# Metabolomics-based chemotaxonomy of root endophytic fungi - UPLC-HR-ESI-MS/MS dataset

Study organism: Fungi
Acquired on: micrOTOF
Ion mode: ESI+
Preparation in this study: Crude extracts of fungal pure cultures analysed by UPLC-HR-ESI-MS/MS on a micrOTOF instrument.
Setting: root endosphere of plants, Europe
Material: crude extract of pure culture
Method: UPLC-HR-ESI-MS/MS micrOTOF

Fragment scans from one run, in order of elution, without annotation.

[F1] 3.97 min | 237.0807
m/z (Th)	RelativeIntensity
103.055	999
106.042	527
107.045	624
117.080	638
127.049	555
128.067	500
135.141	375
136.051	541
138.081	777
139.030	721
148.061	971
148.092	430
149.075	250
161.063	624
164.059	305

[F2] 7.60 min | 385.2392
m/z (Th)	RelativeIntensity
95.042	717
95.048	768
95.054	448
99.084	551
99.090	525
107.084	781
109.105	602
121.100	999
142.080	538
148.100	384
151.090	628
157.098	487
162.072	743
185.130	692
203.141	653
213.165	577
220.110	461
237.162	307
251.153	884

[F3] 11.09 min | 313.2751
m/z (Th)	RelativeIntensity
95.066	285
95.073	476
95.079	738
95.085	773
95.091	535
95.097	190
97.090	380
97.096	761
97.102	701
97.108	357
102.122	464
102.128	975
102.135	999
102.141	464
111.111	606
111.117	951
111.124	690
111.131	262
161.095	404
161.103	630
161.111	488
161.119	202

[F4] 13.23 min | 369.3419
m/z (Th)	RelativeIntensity
97.096	471
97.102	999
97.108	930
97.115	413
97.121	138
149.137	620
158.095	413
261.278	276
267.007	207
268.025	712
325.380	310
